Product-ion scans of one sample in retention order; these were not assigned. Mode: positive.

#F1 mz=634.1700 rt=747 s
m/z (Th) = 632.134 631.129 585.131 375.076 373.092 362.025 361.029 359.057 358.072 357.066 356.067 355.069 345.053 333.028 327.078 327.044 321.109 301.059 300.065 299.061 289.007 288.011 287.010 286.014 285.010 283.052 269.000 229.034 227.039 226.044 225.053 224.062 223.060 212.112 211.105 207.031
int = 66 100 16 19 37 19 50 41 67 82 53 18 17 16 18 24 24 68 46 68 23 34 40 25 48 16 24 16 35 20 44 36 65 16 32 17

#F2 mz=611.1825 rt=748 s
m/z (Th) = 609.153 565.142 564.149 563.144 547.137 546.142 545.136 531.113 529.124 528.124 527.126 519.137 518.153 517.141 500.130 499.132 473.141 471.134 429.279 407.145 378.051 373.077 371.252 359.023 357.066 356.068 355.072 310.310 303.015 299.309 299.062 285.008 282.281 267.000 239.098 167.058
int = 13 6 20 46 18 25 100 7 10 28 57 7 12 34 10 46 7 14 7 8 7 9 8 10 14 9 25 16 7 12 14 12 8 9 12 7

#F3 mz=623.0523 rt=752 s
m/z (Th) = 621.420 558.017 541.006 540.007 495.998 478.991 477.989 475.992 457.984 455.988 415.971 413.973 411.980 395.963 393.970 373.966 353.953 352.945 351.965 331.953 329.963 311.947 291.941 289.945 287.949 274.929 269.944 265.941 248.978 225.965 168.000 125.990
int = 6 39 6 100 4 8 63 33 10 20 15 20 5 5 28 9 4 7 7 13 7 6 5 6 7 5 9 6 6 4 7 12

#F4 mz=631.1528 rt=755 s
m/z (Th) = 629.420 629.121 613.125 585.125 567.137 398.048 384.042 383.017 372.098 367.172 361.023 360.037 359.030 357.066 356.064 355.068 345.047 333.022 321.106 303.099 303.049 301.053 300.061 299.060 287.009 286.006 285.009 281.035 277.144 277.114 249.118 225.043 223.061 211.107 166.086 165.100
int = 14 19 38 35 21 21 17 17 14 15 19 26 55 43 79 100 30 24 42 35 14 18 20 42 19 15 38 18 16 47 36 36 54 26 17 31

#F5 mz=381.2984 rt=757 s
m/z (Th) = 379.255 351.225 337.229 336.229 335.148 325.125 322.211 321.166 295.212 295.158 293.181 292.174 291.169 279.170 276.180 263.138 263.116 251.138 251.079 235.116 234.114 223.183 223.101 206.120 188.107 182.122 178.085 176.066 168.106 166.091 157.095 156.063 139.087 126.088 125.100 112.076
int = 20 9 17 100 10 9 9 10 17 11 15 31 96 32 12 14 10 11 10 11 68 10 10 14 11 19 16 11 15 28 12 14 11 42 11 22

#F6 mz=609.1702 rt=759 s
m/z (Th) = 565.152 564.161 563.147 561.150 549.144 547.133 546.139 545.131 544.136 543.192 543.131 529.128 528.137 527.127 526.137 525.137 518.141 517.142 516.141 515.143 501.137 500.132 499.132 498.150 497.127 477.136 472.134 471.139 453.133 407.133 377.056 355.073 299.069 177.113 167.048 153.088
int = 12 19 65 8 9 21 41 100 11 8 11 10 15 79 13 17 16 57 10 8 11 18 49 10 12 9 8 12 7 7 8 12 7 9 9 7

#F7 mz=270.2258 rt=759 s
m/z (Th) = 247.007 243.131 231.161 226.139 225.159 225.129 224.127 219.133 211.143 208.150 207.149 199.112 196.087 181.124 179.116 178.121 176.078 171.123 169.103 168.102 167.117 166.015 160.086 150.092 140.107 126.086 125.065 122.093 118.894 112.078 112.010 99.062 98.061
int = 4 4 3 18 100 8 10 3 4 10 28 3 4 5 6 4 5 3 4 31 9 4 3 4 10 5 4 4 4 3 3 4 12

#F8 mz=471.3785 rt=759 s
m/z (Th) = 469.447 469.206 455.153 370.168 365.074 347.183 339.100 326.027 311.050 309.150 306.150 297.188 295.108 293.144 288.109 285.069 245.057 243.126 235.235 232.001 227.045 217.110 211.994 211.057 204.050 200.986 199.111 197.069 196.055 185.109 183.040 172.048 151.149 135.078 124.082 123.085
int = 23 100 24 27 31 22 22 31 22 46 24 27 24 21 39 25 29 25 22 21 24 32 26 42 21 29 28 21 24 26 23 35 33 23 22 25

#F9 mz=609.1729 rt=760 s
m/z (Th) = 607.296 606.308 573.141 567.142 565.138 564.159 563.143 548.144 547.123 546.142 545.134 544.140 543.137 529.128 528.142 527.128 526.119 525.123 519.136 518.154 517.187 517.139 501.126 500.123 499.133 498.140 482.118 471.142 445.146 408.134 407.155 324.286 299.061 284.262 282.277 221.039
int = 10 11 9 8 9 16 61 7 13 32 100 13 8 10 18 49 10 10 10 12 7 44 9 13 67 7 8 26 7 6 7 9 8 7 10 14

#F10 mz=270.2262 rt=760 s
m/z (Th) = 268.180 255.170 238.136 231.141 230.137 227.149 226.162 226.144 225.162 225.126 224.130 224.081 218.142 211.137 210.103 207.148 198.101 191.124 187.056 181.065 179.122 169.098 168.102 167.117 167.070 159.103 140.108 135.125 126.091 124.068 123.093 114.083 112.076 108.079 98.059 96.085
int = 4 3 3 4 11 4 24 24 100 4 8 4 4 5 5 17 4 4 4 3 16 9 53 12 4 4 45 4 4 4 6 4 3 4 8 6

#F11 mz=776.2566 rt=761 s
m/z (Th) = 545.147 503.103 447.114 446.143 445.117 431.097 430.087 429.089 415.041 373.097 372.102 371.102 362.033 361.025 360.027 359.028 358.060 357.070 356.071 355.069 303.020 301.059 300.062 299.061 297.077 286.018 285.009 281.050 239.092 225.045 224.067 223.063 222.089 207.030 203.109 167.054
int = 5 12 8 8 6 7 12 31 7 11 11 28 5 6 15 77 9 21 70 100 13 12 20 63 12 8 30 14 6 17 8 37 5 5 5 16

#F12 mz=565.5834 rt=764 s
m/z (Th) = 563.389 520.253 421.901 407.204 373.216 365.196 345.281 337.095 328.341 327.334 326.057 322.297 313.098 311.314 311.231 310.310 309.326 309.134 307.146 300.979 300.182 299.309 293.172 284.283 283.287 282.278 281.290 279.934 266.260 253.148 237.118 188.009 176.056 159.037 145.102 110.101
int = 6 3 2 2 2 2 3 2 5 10 2 2 2 18 2 100 17 2 2 2 3 22 2 3 10 98 12 3 2 2 4 4 2 2 2 2

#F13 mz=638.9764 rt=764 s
m/z (Th) = 637.180 612.410 605.407 492.373 487.337 472.276 465.328 443.087 440.333 432.004 379.290 372.245 371.236 359.206 351.100 341.185 313.196 292.224 291.215 289.152 255.148 247.977 233.173 221.114 221.044 217.980 191.125 186.130 176.133 175.132 138.058 135.041 133.081 117.091 103.042 101.063
int = 22 19 20 23 20 20 20 19 23 20 21 21 29 26 21 20 23 20 38 25 21 23 73 21 23 20 25 32 44 64 25 20 26 100 22 21

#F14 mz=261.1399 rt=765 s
m/z (Th) = 207.086 189.093 178.138 161.113 160.083 150.069 146.073 133.084 131.023
int = 69 74 82 100 77 80 74 82 89

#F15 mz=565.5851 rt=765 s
m/z (Th) = 563.522 563.410 563.369 563.310 562.521 562.232 513.200 511.169 479.237 478.254 477.210 362.095 353.255 333.206 327.333 321.289 313.931 311.317 310.309 309.326 299.303 283.280 282.278 282.201 281.294 255.221 232.063 230.050 221.111 213.108 185.049 181.045 173.081 152.035 137.063 133.081
int = 3 4 3 4 4 2 3 3 3 2 4 3 3 3 22 2 2 16 100 20 17 18 100 2 22 3 2 2 2 2 3 2 3 2 3 3

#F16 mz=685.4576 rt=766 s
m/z (Th) = 683.414 683.288 682.487 682.275 653.209 609.385 608.420 556.939 552.321 551.304 541.214 532.083 507.319 495.259 429.202 369.240 361.122 359.037 356.055 329.020 321.210 313.197 305.289 305.070 303.144 283.291 275.011 265.233 223.153 219.032 203.099 185.106 157.134 149.035 124.059 109.099
int = 63 100 90 76 75 92 81 63 56 60 60 80 57 55 55 70 64 91 63 57 73 68 70 60 60 91 54 73 86 81 57 70 62 81 71 86

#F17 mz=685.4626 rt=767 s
m/z (Th) = 682.604 682.274 633.346 609.386 558.524 551.067 504.946 453.172 448.325 440.963 429.058 428.131 387.231 363.304 355.070 354.219 337.165 309.130 305.007 299.065 297.994 295.128 288.991 286.020 285.011 279.157 261.214 257.067 243.028 233.100 175.131 165.059 159.071 123.045 117.091 102.086
int = 40 83 37 45 37 37 36 38 37 42 34 38 34 51 34 33 34 35 34 66 45 40 43 49 45 36 34 39 46 34 33 36 52 34 100 37

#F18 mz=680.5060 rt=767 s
m/z (Th) = 678.476 677.512 677.420 664.456 663.503 663.441 609.200 608.376 607.387 553.328 553.250 552.331 551.450 551.324 551.239 497.262 496.275 496.239 495.264 479.310 440.209 439.204 439.159 383.256 369.453 358.142 339.234 335.220 315.193 215.134 209.032 193.002 165.151 157.997 155.070 115.094
int = 6 10 11 27 6 28 6 18 72 8 9 37 7 79 8 10 32 7 100 7 21 24 9 7 7 7 6 9 8 9 8 8 7 6 6 6

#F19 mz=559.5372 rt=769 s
m/z (Th) = 557.490 557.406 557.283 555.858 543.040 522.251 513.365 512.225 499.128 485.353 481.267 383.040 350.206 303.278 300.056 295.186 283.163 237.185 233.125 219.053 217.107 216.118 214.992 214.114 211.101 209.161 207.038 206.016 205.064 197.124 155.102 153.046
int = 100 72 66 64 49 47 56 49 44 45 42 42 49 46 50 44 50 56 43 52 70 47 53 47 62 46 52 53 56 86 58 46

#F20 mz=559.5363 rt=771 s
m/z (Th) = 557.505 557.402 545.293 524.372 522.252 511.214 504.302 501.099 499.006 471.429 471.265 470.204 447.291 380.117 355.041 353.154 299.109 283.019 271.110 267.178 263.134 243.043 213.018 211.001 205.163 181.086 176.059 153.038
int = 100 52 51 72 54 50 48 51 51 68 55 51 47 54 55 53 56 56 70 96 49 58 51 60 70 62 72 54

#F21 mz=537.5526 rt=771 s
m/z (Th) = 535.541 535.273 519.278 463.273 459.328 390.343 381.308 330.109 310.316 307.154 300.313 299.305 284.304 283.283 282.279 282.151 281.294 277.052 261.145 242.292 205.998 181.090 137.117
int = 3 2 2 3 2 2 2 2 3 2 6 13 2 17 100 2 13 2 2 2 2 2 3

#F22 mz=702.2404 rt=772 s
m/z (Th) = 447.110 446.132 445.120 431.085 430.085 429.087 375.084 373.081 372.103 371.101 361.025 360.031 359.029 357.064 356.073 355.071 341.017 303.020 301.062 300.061 299.060 297.081 286.009 285.008 283.046 281.053 267.001 239.098 227.039 226.040 225.044 224.063 223.064 168.059 167.055 149.045
int = 4 3 10 8 6 17 4 10 12 22 11 19 55 16 29 100 14 7 11 16 63 9 5 30 5 15 5 3 4 3 21 5 49 4 18 6

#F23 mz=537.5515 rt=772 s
m/z (Th) = 535.367 535.221 503.456 487.385 485.318 469.093 461.274 452.185 419.089 391.205 361.167 344.984 341.018 337.118 307.154 300.316 299.305 299.080 283.283 282.277 281.300 281.071 254.252 253.274 252.273 247.154 235.086 213.080 159.031 104.993 103.033 96.086
int = 2 2 2 2 2 2 5 2 2 2 3 2 2 3 2 5 11 2 21 100 15 2 4 3 2 3 2 3 2 3 4 2

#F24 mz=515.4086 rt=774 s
m/z (Th) = 513.334 513.278 513.013 496.989 496.203 493.841 473.240 471.035 465.303 454.232 441.373 417.312 401.296 395.127 393.282 383.294 354.992 342.172 323.133 299.237 295.156 289.046 263.201 255.068 238.118 227.202 220.103 216.069 145.101 135.121
int = 74 71 70 64 65 74 59 62 64 89 92 68 67 62 61 79 75 73 70 85 71 76 73 71 63 94 84 86 78 100

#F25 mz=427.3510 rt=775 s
m/z (Th) = 385.285 383.224 383.165 371.085 370.273 367.166 364.223 349.197 336.140 316.105 303.180 301.173 299.154 296.076 295.300 295.197 286.070 284.295 276.071 262.142 251.083 248.119 239.107 236.137 235.094 226.100 195.100 185.120 179.034 169.088 161.001 153.048 129.101 128.067 125.067 110.108
int = 66 42 38 48 71 53 63 57 45 37 39 43 35 42 63 38 40 37 46 56 36 35 43 48 44 58 40 100 54 42 40 47 57 51 35 59

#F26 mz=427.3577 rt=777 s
m/z (Th) = 425.343 425.282 425.243 425.134 388.110 372.197 365.275 364.237 364.106 353.314 347.187 311.288 294.182 288.175 282.290 282.227 281.106 270.152 252.171 250.978 239.120 221.037 193.079 189.014 178.091 163.073 159.035 137.040 111.088
int = 54 52 72 59 50 50 55 100 47 50 47 50 54 52 59 56 59 59 60 53 68 87 49 63 55 59 98 69 64

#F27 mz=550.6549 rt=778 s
m/z (Th) = 548.414 548.276 547.293 508.176 433.259 420.062 387.175 375.054 372.168 363.290 355.068 344.158 334.163 333.098 320.228 320.200 308.948 298.351 288.118 287.146 287.104 281.942 277.139 257.162 233.134 229.053 223.069 213.058 186.018 177.162 171.016 165.050 161.081 137.137 137.036 125.039
int = 87 64 64 49 53 44 49 52 90 44 65 45 63 47 47 52 45 100 51 56 44 81 58 45 52 48 73 52 50 52 53 52 50 81 70 63

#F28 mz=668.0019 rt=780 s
m/z (Th) = 665.456 664.478 651.125 592.298 553.284 509.420 505.343 490.052 447.269 440.997 422.220 406.293 401.287 389.226 359.066 332.206 315.191 304.148 295.032 291.244 271.243 267.188 255.027 245.172 235.092 234.188 233.176 215.145 187.124 186.130 140.073 117.092
int = 84 39 58 100 45 100 54 38 38 46 42 42 40 41 43 46 39 40 44 47 41 40 42 40 40 45 90 86 41 41 57 76

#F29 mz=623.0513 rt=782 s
m/z (Th) = 621.539 621.422 561.528 559.027 558.021 542.018 541.006 540.012 478.982 477.993 475.993 457.983 456.993 455.994 416.981 415.972 413.976 411.987 394.006 393.966 331.957 329.955 311.947 290.929 287.946 285.947 279.214 274.934 269.995 243.017 240.183 236.093 204.972 200.064 125.991 109.102
int = 12 13 7 13 40 6 11 100 11 61 35 14 7 15 11 28 21 6 6 43 13 6 11 7 10 7 7 8 7 9 7 6 12 7 9 7

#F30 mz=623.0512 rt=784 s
m/z (Th) = 621.412 602.028 558.022 542.008 541.022 540.008 520.013 496.010 479.002 477.990 475.989 455.992 416.944 415.968 413.978 411.976 401.223 393.980 376.976 353.966 352.951 351.967 349.964 331.945 329.967 321.241 274.932 267.024 265.950 248.991 215.000 212.927 210.925 191.959 177.111 125.992
int = 9 6 37 8 13 100 9 8 7 55 29 23 7 24 24 8 6 22 5 6 5 7 7 7 6 8 9 5 6 10 8 8 6 8 5 8

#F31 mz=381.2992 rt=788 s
m/z (Th) = 379.260 379.193 342.210 338.172 337.233 337.179 336.229 322.204 292.185 291.170 279.171 268.265 268.135 263.184 263.137 254.132 240.083 236.133 235.158 234.111 226.161 211.141 180.099 178.121 178.084 176.063 165.069 157.131 148.113 146.025 132.992 126.089 123.116 123.077 115.072 112.074
int = 10 6 5 5 25 7 100 6 10 51 11 7 6 5 9 6 7 12 6 29 14 6 14 11 5 7 6 5 5 5 6 11 7 5 5 17

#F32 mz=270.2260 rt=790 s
m/z (Th) = 243.174 227.168 226.257 226.164 226.145 225.160 225.125 224.173 224.128 211.107 209.152 208.167 208.147 207.150 183.092 180.135 180.113 179.122 170.130 169.088 168.101 167.115 161.125 149.105 141.091 140.104 128.068 126.089 125.062 124.074 107.054 98.063 97.077
int = 4 4 4 21 21 100 8 5 17 5 9 4 4 35 4 4 5 7 5 15 58 20 5 8 6 24 5 13 4 5 5 15 6

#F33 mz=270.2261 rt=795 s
m/z (Th) = 240.143 239.076 230.171 230.097 227.154 226.147 225.159 224.127 208.150 208.093 207.146 196.144 183.127 180.132 179.117 169.093 168.160 168.103 167.118 167.074 158.185 141.111 140.104 139.093 138.080 126.090 122.092 112.076 103.009 98.060
int = 3 4 4 3 4 30 100 5 6 4 24 4 4 4 4 7 5 53 20 3 3 3 29 3 3 7 8 5 6 9

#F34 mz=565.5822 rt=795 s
m/z (Th) = 563.382 562.863 546.213 526.337 499.262 477.061 460.206 451.259 419.229 393.150 367.126 366.201 345.183 333.215 330.404 328.334 327.334 317.034 311.311 310.314 309.329 309.153 300.982 300.315 299.316 299.288 289.209 283.279 282.280 281.292 263.141 237.143 237.116 210.086 192.182 119.089
int = 6 9 5 6 5 5 6 6 6 5 9 10 6 7 6 7 20 6 24 55 16 8 14 7 13 10 7 17 100 15 6 7 8 6 6 8

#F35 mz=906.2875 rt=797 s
m/z (Th) = 503.116 432.081 431.086 430.086 429.088 419.009 415.037 374.087 361.022 360.024 359.027 357.055 356.064 355.190 355.069 344.980 342.014 341.015 334.006 301.057 300.060 299.064 295.098 286.001 285.002 281.049 240.090 239.092 233.046 227.043 225.038 222.088 221.082 207.034 167.055 149.046
int = 8 12 35 35 100 8 17 7 13 22 74 23 26 8 92 9 10 8 7 21 13 75 24 7 8 22 11 76 11 10 42 9 23 8 30 10

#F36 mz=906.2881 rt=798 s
m/z (Th) = 503.095 489.054 432.084 431.089 430.082 429.089 419.001 416.039 415.037 373.078 369.130 361.025 360.034 359.030 358.068 357.068 356.068 355.070 341.018 316.997 301.055 300.062 299.062 295.099 286.016 285.010 281.051 243.015 240.089 239.095 227.013 226.039 225.044 221.085 167.053 149.045
int = 5 7 6 12 24 100 8 7 19 11 5 5 18 74 9 14 34 95 6 9 9 17 72 10 8 8 22 5 5 86 4 6 33 13 16 7

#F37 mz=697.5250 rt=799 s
m/z (Th) = 695.318 679.442 664.448 643.501 640.808 622.424 563.371 447.291 429.287 389.076 385.191 383.133 371.247 357.211 355.171 332.183 331.203 317.985 312.297 311.293 292.217 291.217 256.118 237.104 233.167 209.079 186.125 181.092 177.114 176.141 175.133 138.138 118.092 117.091 115.077 97.067
int = 20 24 19 21 21 27 19 31 28 24 29 21 24 21 23 21 36 19 23 71 29 51 20 35 72 44 19 42 23 20 72 21 20 100 57 27

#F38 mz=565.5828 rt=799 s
m/z (Th) = 565.590 563.584 562.321 507.023 477.197 452.138 399.271 355.060 328.350 327.336 311.305 310.308 309.326 301.128 300.315 299.304 287.164 284.287 283.279 282.747 282.277 281.295 269.120 255.087 249.150 247.134 236.137 235.125 213.007 209.078 205.187 203.028 201.002 195.095 174.943 165.160
int = 4 5 8 5 8 6 5 5 6 20 29 90 20 5 10 20 5 6 15 4 100 14 4 6 4 5 5 4 5 5 6 5 6 6 5 5

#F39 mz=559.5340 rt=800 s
m/z (Th) = 557.389 529.209 516.411 513.399 500.283 500.259 499.236 474.391 473.074 443.325 431.264 427.265 377.064 371.229 349.198 336.230 317.000 315.191 315.029 299.128 296.152 295.094 289.243 283.152 281.005 251.037 249.032 240.106 235.053 227.040 209.035 197.141 178.052 152.070 147.005 137.061
int = 58 41 46 50 52 41 43 43 48 40 63 54 51 59 42 43 45 48 46 49 41 44 49 49 45 40 60 40 49 58 51 61 53 50 52 100

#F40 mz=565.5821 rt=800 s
m/z (Th) = 563.111 562.353 528.446 519.316 511.247 511.176 507.239 386.425 361.130 357.240 335.258 327.335 322.058 317.158 316.990 312.318 311.312 311.144 310.312 309.327 305.190 305.075 300.304 299.306 295.153 293.143 283.282 282.278 281.294 221.036 199.042 193.080 170.082 153.100 138.927 125.131
int = 5 6 5 5 6 6 5 5 7 5 6 21 6 7 6 5 15 5 100 10 5 6 8 27 12 6 15 92 11 6 5 6 6 6 6 5

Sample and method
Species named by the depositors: Colostethus panamansis
Acquired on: maXis
Sample: extract: ethyl acetate; setting: ventral skin; medium: R2A broth
Title: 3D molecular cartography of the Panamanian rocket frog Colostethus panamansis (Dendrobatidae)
